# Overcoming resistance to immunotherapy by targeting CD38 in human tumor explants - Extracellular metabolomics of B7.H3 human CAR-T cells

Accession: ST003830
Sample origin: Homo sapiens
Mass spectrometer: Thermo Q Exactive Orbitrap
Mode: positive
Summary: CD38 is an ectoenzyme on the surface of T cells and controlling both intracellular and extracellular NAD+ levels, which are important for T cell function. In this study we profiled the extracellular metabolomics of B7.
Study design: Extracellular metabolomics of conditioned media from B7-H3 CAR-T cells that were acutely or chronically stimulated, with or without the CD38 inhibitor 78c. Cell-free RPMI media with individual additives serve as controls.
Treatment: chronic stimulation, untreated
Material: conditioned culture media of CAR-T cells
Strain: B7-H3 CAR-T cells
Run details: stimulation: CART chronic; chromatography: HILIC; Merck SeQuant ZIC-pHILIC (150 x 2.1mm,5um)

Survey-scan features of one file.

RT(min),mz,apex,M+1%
5.77,370.234,1.6e6,21
5.77,214.091,9.8e5,-
5.77,286.140,5.6e5,-
5.77,128.107,5.5e5,-
5.77,230.066,4.2e5,-
5.77,171.149,4.0e5,-
5.77,85.028,3.8e5,-
5.77,115.123,3.5e5,-
5.79,112.051,1.8e6,-
5.79,160.097,1.3e6,-
5.79,128.954,5.4e5,-
5.79,142.086,3.6e5,-
5.81,132.142,1.7e6,-
5.83,350.182,2.1e6,-
5.83,106.086,1.5e6,-
5.83,82.065,5.3e5,-
5.85,193.155,2.9e6,-
5.85,358.197,4.4e5,-
5.85,202.180,3.9e5,-
5.85,527.225,3.7e5,-
5.86,304.150,1.1e6,-
5.86,132.085,1.0e6,-
5.86,131.090,5.0e5,-
5.86,132.122,4.5e5,-
5.86,154.050,3.9e5,-
5.86,84.081,3.8e5,-
5.88,118.081,2.0e6,-
5.88,132.062,2.0e6,-
5.88,86.094,1.7e6,-
5.88,118.080,1.2e6,-
5.90,223.165,8.2e5,-
5.90,130.050,4.0e5,-
5.90,173.056,3.9e5,-
5.92,132.088,7.0e5,-
5.94,132.092,1.1e6,-
5.94,195.038,6.7e5,-
5.96,134.109,1.9e6,-
5.96,329.142,8.2e5,-
5.96,115.076,8.1e5,-
5.96,118.077,7.9e5,-
5.96,416.261,6.6e5,42
5.96,236.124,5.8e5,-
5.98,118.121,2.1e6,-
5.98,80.050,1.1e6,-
5.98,82.065,1.0e6,-
5.98,269.088,3.5e5,-
6.00,176.066,1.7e6,-
6.00,217.082,1.1e6,-
6.00,326.192,6.7e5,-
6.00,288.192,5.0e5,-
6.02,86.094,1.9e6,-
6.02,176.140,8.7e5,-
6.02,86.087,3.7e5,-
6.02,417.109,3.6e5,-
6.04,133.108,1.6e6,-
6.04,132.111,1.3e6,-
6.06,257.147,1.6e6,-
6.06,86.100,1.5e6,-
6.06,86.094,1.5e6,-
6.06,132.091,8.5e5,-
6.06,291.203,7.1e5,-
6.07,118.053,1.9e6,-
6.07,156.042,5.6e5,-
6.09,140.068,2.4e6,-
6.09,132.143,1.6e6,-
6.09,118.100,8.4e5,-
6.09,118.096,7.7e5,-
6.09,86.118,5.1e5,-
6.11,225.087,1.6e6,-
6.11,276.108,7.8e5,-
6.11,203.055,7.2e5,-
6.11,171.028,4.6e5,-
6.13,142.123,5.9e5,-
6.13,118.074,5.7e5,-
6.13,233.113,4.8e5,-
6.13,237.196,4.4e5,-
6.13,132.087,4.3e5,-
6.13,86.076,3.5e5,-
6.15,144.081,3.2e6,-
6.15,102.055,3.1e6,-
6.15,277.103,6.7e5,-
6.15,514.313,4.1e5,-
6.17,248.149,1.1e6,-
6.17,86.100,8.2e5,-
6.17,232.101,4.4e5,-
6.19,90.066,9.0e5,-
6.19,181.097,8.3e5,-
6.19,173.056,7.5e5,-
6.19,190.077,7.0e5,-
6.19,325.122,4.4e5,-
6.21,188.061,1.0e6,-
6.21,337.162,7.3e5,-
6.21,223.108,4.4e5,-
6.21,322.176,4.1e5,-
6.21,252.134,3.6e5,-
6.21,273.160,3.4e5,-
6.23,249.061,1.3e6,-
6.23,130.065,1.1e6,-
6.23,133.026,6.7e5,-
6.23,239.086,6.4e5,-
